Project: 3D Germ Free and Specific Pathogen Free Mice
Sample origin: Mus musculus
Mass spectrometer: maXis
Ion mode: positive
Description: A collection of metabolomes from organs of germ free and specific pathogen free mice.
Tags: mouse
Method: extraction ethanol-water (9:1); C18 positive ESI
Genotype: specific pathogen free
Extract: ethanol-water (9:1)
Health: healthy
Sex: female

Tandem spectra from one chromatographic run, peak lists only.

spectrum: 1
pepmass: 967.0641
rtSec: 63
m_z: [924.0101, 923.0160, 922.0049, 855.0685, 641.7112, 489.9722, 219.0311, 211.0589, 166.0808, 96.9204]
int: [11, 28, 100, 11, 15, 11, 16, 14, 12, 12]

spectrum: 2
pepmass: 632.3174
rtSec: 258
m_z: [630.2982, 552.3412, 535.3059, 406.8797, 269.1225, 241.1599, 239.1515, 184.0755, 158.0495, 129.1086]
int: [31, 20, 22, 19, 20, 18, 24, 100, 19, 23]

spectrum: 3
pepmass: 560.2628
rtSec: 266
m_z: [560.2627, 558.2996, 514.2236, 427.2818, 293.1852, 193.1194, 133.9725, 126.0186, 126.0123, 85.0297]
int: [100, 12, 11, 13, 12, 10, 10, 11, 13, 11]

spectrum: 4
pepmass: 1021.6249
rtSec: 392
m_z: [591.3211, 590.3187, 566.3209, 544.3422, 542.3217, 521.3419, 520.3405, 407.2570, 336.0857, 184.0726]
int: [25, 19, 30, 29, 19, 43, 100, 19, 21, 32]

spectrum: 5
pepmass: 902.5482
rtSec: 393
m_z: [591.3232, 590.3224, 567.3242, 566.3224, 543.3314, 542.3268, 531.2544, 508.2546, 483.2406, 184.0713]
int: [48, 99, 27, 100, 27, 42, 27, 33, 38, 32]

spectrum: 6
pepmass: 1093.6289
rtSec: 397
m_z: [1088.6661, 591.3220, 590.3187, 570.3401, 569.3397, 568.3401, 566.3258, 521.3415, 520.3391, 104.1098]
int: [23, 19, 48, 20, 36, 100, 26, 28, 68, 28]

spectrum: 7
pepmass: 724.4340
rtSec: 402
m_z: [724.4405, 722.4241, 706.3781, 411.2172, 391.2456, 389.2255, 362.2032, 185.0769, 184.0725, 104.1060]
int: [9, 7, 8, 9, 20, 7, 8, 7, 100, 12]

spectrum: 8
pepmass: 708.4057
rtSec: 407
m_z: [708.4138, 706.4210, 547.3724, 395.2734, 393.2549, 371.1557, 339.2903, 314.2708, 313.2746, 184.0738]
int: [22, 11, 11, 11, 10, 10, 14, 12, 29, 100]

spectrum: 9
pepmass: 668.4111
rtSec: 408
m_z: [666.4708, 665.4420, 650.3969, 580.3539, 496.3409, 314.2820, 313.2733, 185.0770, 184.0741, 104.1067]
int: [7, 11, 7, 8, 6, 7, 11, 8, 100, 8]

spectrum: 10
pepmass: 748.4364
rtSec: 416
m_z: [748.4435, 746.4368, 731.4169, 712.4091, 361.2780, 339.2838, 313.2674, 237.1540, 185.0794, 184.0735]
int: [12, 10, 12, 10, 9, 11, 9, 8, 11, 100]

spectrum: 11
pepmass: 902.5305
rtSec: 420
m_z: [902.5345, 900.5146, 885.5424, 884.5153, 882.5394, 627.6794, 602.3369, 544.3356, 313.2765, 184.0740]
int: [11, 12, 7, 13, 7, 7, 14, 8, 7, 100]

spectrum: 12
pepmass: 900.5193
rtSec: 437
m_z: [900.5212, 898.4983, 883.5019, 864.4948, 802.4860, 341.3075, 321.1007, 184.0739, 125.0034, 86.0979]
int: [15, 10, 9, 6, 7, 6, 6, 100, 8, 8]

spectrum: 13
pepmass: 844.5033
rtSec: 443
m_z: [842.4982, 826.4966, 788.4470, 685.4637, 546.3535, 397.2917, 341.3052, 313.2722, 185.0773, 184.0730]
int: [8, 7, 7, 7, 7, 10, 16, 18, 10, 100]

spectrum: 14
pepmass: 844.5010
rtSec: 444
m_z: [842.4836, 824.5905, 703.4791, 685.4695, 341.3002, 339.2801, 313.2718, 185.0758, 184.0739, 69.9769]
int: [11, 9, 9, 11, 13, 8, 17, 12, 100, 8]

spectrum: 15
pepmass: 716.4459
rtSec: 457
m_z: [716.4471, 573.4836, 533.3414, 439.3419, 397.2249, 389.2280, 375.2543, 185.0743, 184.0733, 129.0611]
int: [9, 7, 7, 7, 7, 7, 7, 18, 100, 7]

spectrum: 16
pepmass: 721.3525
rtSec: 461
m_z: [721.3525, 462.3256, 461.3232, 439.3400, 398.2369, 397.2311, 284.0183, 283.0187, 185.0761, 184.0741]
int: [68, 13, 52, 21, 13, 29, 17, 88, 21, 100]

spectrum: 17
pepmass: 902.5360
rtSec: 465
m_z: [902.5247, 900.5297, 880.5532, 760.4675, 704.4187, 478.3277, 341.3005, 313.2829, 185.0780, 184.0735]
int: [11, 11, 7, 9, 7, 7, 7, 8, 11, 100]

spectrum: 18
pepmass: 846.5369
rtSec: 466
m_z: [846.5473, 844.5248, 826.5151, 789.4490, 395.3145, 341.3067, 313.2713, 186.0759, 185.0754, 184.0731]
int: [10, 12, 5, 7, 6, 6, 13, 8, 9, 100]

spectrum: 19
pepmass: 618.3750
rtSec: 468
m_z: [481.3491, 479.3712, 477.3530, 345.2401, 338.1327, 334.2292, 321.2387, 319.2219, 184.1042, 184.0743]
int: [22, 26, 36, 13, 18, 15, 54, 16, 14, 100]

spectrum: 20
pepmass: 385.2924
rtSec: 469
m_z: [385.2930, 383.2126, 325.3299, 324.3251, 263.1075, 222.8873, 139.0785, 119.0840, 109.0635, 95.8959]
int: [100, 15, 31, 33, 18, 18, 15, 17, 16, 19]

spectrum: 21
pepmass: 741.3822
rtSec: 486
m_z: [603.5308, 599.4977, 597.4896, 483.3565, 482.3556, 481.3498, 341.3044, 184.0744, 146.9807, 86.0999]
int: [14, 18, 10, 10, 35, 100, 11, 56, 10, 12]

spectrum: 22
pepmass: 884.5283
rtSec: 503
m_z: [884.5157, 882.5756, 766.5047, 709.4561, 627.6506, 627.5390, 342.3198, 341.3029, 185.0751, 184.0738]
int: [5, 6, 5, 5, 6, 11, 9, 12, 13, 100]

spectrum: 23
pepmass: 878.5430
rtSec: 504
m_z: [878.5468, 876.5398, 875.5806, 874.5769, 861.6042, 817.4580, 517.3917, 341.3008, 186.0774, 184.0733]
int: [7, 11, 10, 9, 5, 6, 5, 12, 7, 100]

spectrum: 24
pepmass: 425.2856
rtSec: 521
m_z: [425.2860, 349.3061, 324.3228, 321.7375, 303.2978, 258.1140, 144.0877, 133.1020, 129.0678, 90.9715]
int: [100, 4, 6, 4, 5, 3, 4, 3, 3, 4]

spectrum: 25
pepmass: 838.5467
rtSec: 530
m_z: [838.5582, 836.5364, 834.5770, 819.5140, 818.5396, 777.4736, 697.4936, 653.5535, 185.0771, 184.0735]
int: [8, 13, 9, 7, 8, 7, 10, 7, 12, 100]

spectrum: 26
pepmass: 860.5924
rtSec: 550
m_z: [860.5990, 858.5795, 857.5648, 856.5659, 842.5793, 806.5668, 801.4643, 395.3073, 185.0751, 184.0738]
int: [8, 12, 6, 9, 5, 8, 12, 4, 9, 100]

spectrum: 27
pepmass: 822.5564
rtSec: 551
m_z: [822.5455, 820.4907, 819.5821, 808.5714, 804.5454, 764.4901, 763.4865, 761.4336, 185.0749, 184.0734]
int: [17, 9, 9, 8, 9, 9, 30, 10, 14, 100]

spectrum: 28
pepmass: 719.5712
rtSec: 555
m_z: [577.5074, 359.2543, 314.2802, 302.1467, 265.2465, 193.8246, 186.0827, 185.0804, 184.0735, 150.9126]
int: [5, 5, 5, 5, 5, 6, 5, 12, 100, 5]

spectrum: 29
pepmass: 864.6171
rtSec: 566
m_z: [862.5469, 861.6071, 808.5784, 807.5668, 806.5688, 803.4731, 625.5123, 249.2025, 185.0764, 184.0737]
int: [8, 7, 5, 13, 34, 5, 4, 4, 19, 100]

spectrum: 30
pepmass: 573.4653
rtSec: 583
m_z: [571.4987, 571.4152, 551.3140, 501.3370, 355.7784, 267.9987, 219.1312, 133.0884, 104.9979, 89.0631]
int: [17, 100, 15, 16, 17, 17, 14, 17, 14, 15]

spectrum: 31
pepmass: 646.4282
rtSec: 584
m_z: [646.4276, 586.4011, 535.2922, 295.1866, 280.1501, 262.1443, 241.0983, 233.1756, 132.1036, 113.8903]
int: [100, 40, 18, 16, 36, 27, 17, 16, 16, 17]

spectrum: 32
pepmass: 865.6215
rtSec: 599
m_z: [865.6219, 862.5955, 806.5673, 806.5038, 805.4937, 681.4821, 475.4335, 232.1090, 185.0847, 184.0745]
int: [15, 9, 14, 15, 14, 9, 9, 10, 9, 100]

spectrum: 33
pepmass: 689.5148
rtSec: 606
m_z: [689.5151, 687.4649, 632.6456, 550.4921, 549.4833, 351.2266, 305.1570, 184.0741, 91.0590, 87.0450]
int: [100, 18, 9, 13, 20, 9, 10, 12, 11, 10]

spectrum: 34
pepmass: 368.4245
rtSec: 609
m_z: [368.4250, 355.9666, 324.3354, 284.1451, 268.1620, 213.1148, 193.1889, 184.1654, 184.0710, 109.1051]
int: [100, 15, 22, 12, 11, 13, 14, 13, 13, 13]

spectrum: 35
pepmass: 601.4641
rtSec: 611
m_z: [601.4649, 599.4193, 588.4177, 587.4248, 391.2747, 381.8714, 177.1124, 164.1093, 130.1611, 81.0737]
int: [100, 13, 12, 16, 12, 15, 12, 15, 13, 13]

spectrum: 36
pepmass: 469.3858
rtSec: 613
m_z: [469.3854, 467.5332, 466.5202, 319.1441, 242.1210, 212.1462, 132.0455, 124.0899, 111.0591, 97.0673]
int: [100, 12, 6, 7, 5, 5, 5, 5, 5, 6]

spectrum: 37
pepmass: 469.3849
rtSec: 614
m_z: [469.3860, 466.5331, 449.4005, 391.1449, 256.2527, 226.2325, 223.2050, 157.1338, 123.1243, 81.0683]
int: [100, 4, 3, 4, 4, 4, 4, 4, 4, 5]

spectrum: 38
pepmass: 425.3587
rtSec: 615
m_z: [425.3579, 326.2534, 324.3234, 320.7439, 309.1383, 307.3027, 152.8450, 133.1048, 111.1177, 97.1064]
int: [100, 8, 11, 8, 8, 10, 12, 9, 11, 9]

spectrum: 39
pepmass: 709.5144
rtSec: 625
m_z: [663.4520, 609.3998, 608.3959, 607.3913, 552.3295, 551.3260, 497.2702, 496.2650, 495.2623, 184.0735]
int: [50, 26, 41, 100, 45, 69, 17, 27, 45, 26]

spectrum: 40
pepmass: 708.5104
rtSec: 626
m_z: [664.4533, 663.4531, 609.4040, 608.3926, 607.3915, 552.3280, 551.3276, 496.2678, 495.2640, 184.0729]
int: [37, 100, 29, 52, 76, 51, 84, 38, 74, 73]

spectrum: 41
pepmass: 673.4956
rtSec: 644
m_z: [673.5009, 671.4601, 670.4650, 669.4681, 589.4100, 368.3348, 356.2129, 124.0875, 88.0528, 87.0448]
int: [100, 24, 36, 16, 18, 15, 14, 13, 19, 15]

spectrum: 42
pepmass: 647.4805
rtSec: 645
m_z: [647.4788, 645.4715, 537.5009, 392.2728, 347.1913, 341.1876, 335.2288, 291.2308, 151.0756, 124.0838]
int: [100, 26, 10, 11, 10, 10, 20, 10, 10, 12]

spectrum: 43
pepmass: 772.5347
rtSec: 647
m_z: [772.5273, 729.4824, 635.5045, 628.5398, 627.5303, 340.2917, 185.0759, 184.0738, 164.0123, 120.9682]
int: [17, 12, 14, 12, 14, 11, 12, 100, 14, 12]

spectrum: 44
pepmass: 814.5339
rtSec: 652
m_z: [814.5289, 812.5905, 812.5493, 811.5798, 804.5389, 772.4792, 771.4914, 185.0749, 184.0708, 87.0453]
int: [100, 22, 24, 39, 33, 21, 39, 29, 30, 35]

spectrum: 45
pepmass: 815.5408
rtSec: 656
m_z: [815.5425, 812.5584, 805.5607, 804.5544, 771.5085, 673.5166, 258.1667, 200.1224, 184.0737, 87.0445]
int: [100, 62, 43, 34, 41, 42, 38, 37, 71, 56]

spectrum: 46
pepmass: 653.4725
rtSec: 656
m_z: [653.4775, 651.5477, 533.3353, 485.2016, 373.2318, 317.2563, 277.1749, 207.1271, 133.0985, 115.0878]
int: [100, 13, 12, 12, 12, 16, 12, 15, 12, 14]

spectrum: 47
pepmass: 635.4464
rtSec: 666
m_z: [635.4417, 633.4432, 603.4055, 523.3486, 521.3018, 309.2675, 305.1284, 299.1544, 297.1841, 139.0689]
int: [100, 28, 12, 17, 18, 22, 14, 15, 17, 13]

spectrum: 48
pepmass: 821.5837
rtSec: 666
m_z: [761.4915, 759.5509, 754.5574, 745.4617, 679.5560, 487.2958, 417.2737, 209.1312, 185.0811, 184.0727]
int: [10, 10, 12, 10, 11, 11, 11, 12, 12, 100]

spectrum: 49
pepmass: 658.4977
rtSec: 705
m_z: [658.5006, 656.4843, 655.4943, 589.5269, 546.3752, 502.6766, 373.2331, 318.2094, 317.2083, 106.0759]
int: [100, 64, 50, 15, 18, 11, 23, 20, 14, 12]

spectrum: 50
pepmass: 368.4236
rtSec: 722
m_z: [368.4220, 325.3249, 259.2391, 240.1419, 161.1301, 147.1180, 135.1192, 133.1027, 119.0852, 93.0747]
int: [100, 16, 13, 13, 12, 19, 13, 14, 12, 11]

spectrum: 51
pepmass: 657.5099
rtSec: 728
m_z: [657.5052, 655.5699, 655.5005, 612.6699, 384.3336, 371.1942, 265.1004, 231.1893, 207.1268, 127.0792]
int: [100, 20, 18, 18, 18, 18, 18, 20, 19, 19]

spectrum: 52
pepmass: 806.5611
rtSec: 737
m_z: [806.5714, 747.4891, 745.4808, 621.4795, 599.5054, 411.2130, 184.1026, 184.0734, 175.0940, 146.9831]
int: [35, 30, 16, 15, 19, 15, 17, 100, 15, 17]

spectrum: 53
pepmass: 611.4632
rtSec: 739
m_z: [611.4677, 581.4567, 580.4462, 579.4417, 565.5520, 520.5757, 283.3177, 283.2632, 282.3164, 258.2933]
int: [100, 24, 44, 59, 28, 34, 50, 24, 66, 28]

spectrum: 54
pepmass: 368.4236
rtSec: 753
m_z: [368.4221, 349.1640, 335.8437, 324.3250, 172.0896, 123.1149, 123.0884, 109.1024, 95.0844, 80.9481]
int: [100, 10, 11, 33, 13, 11, 10, 11, 10, 10]

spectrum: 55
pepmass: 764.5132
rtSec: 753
m_z: [764.5227, 762.5833, 655.4227, 624.4938, 623.5049, 347.1056, 185.0758, 184.0739, 117.0898, 109.1045]
int: [17, 13, 13, 19, 26, 13, 30, 100, 19, 16]

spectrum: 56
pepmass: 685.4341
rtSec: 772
m_z: [685.4296, 683.4335, 641.4798, 510.3230, 510.1119, 272.9810, 259.0764, 241.0684, 229.1358, 117.1031]
int: [100, 16, 14, 15, 17, 14, 14, 15, 16, 14]

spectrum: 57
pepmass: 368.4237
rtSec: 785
m_z: [368.4219, 350.3251, 325.3291, 324.3243, 237.1605, 147.1196, 135.1194, 133.0905, 123.0954, 86.0961]
int: [100, 10, 9, 16, 9, 8, 8, 9, 10, 8]

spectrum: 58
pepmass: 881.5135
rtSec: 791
m_z: [881.5081, 813.5269, 812.5096, 781.5380, 622.4850, 621.4824, 600.5071, 599.5033, 283.0181, 184.0733]
int: [45, 13, 12, 16, 21, 14, 19, 16, 100, 38]

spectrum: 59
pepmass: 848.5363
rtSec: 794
m_z: [786.5997, 782.5511, 781.5507, 780.5508, 722.4733, 721.4802, 598.4860, 597.4932, 184.0729, 146.9825]
int: [14, 17, 82, 100, 13, 53, 19, 13, 71, 29]

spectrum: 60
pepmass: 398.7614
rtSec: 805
m_z: [367.1926, 355.2155, 338.2069, 337.2038, 319.1927, 313.2032, 297.3002, 296.2917, 125.0000, 86.0978]
int: [28, 28, 64, 100, 66, 19, 19, 25, 23, 19]
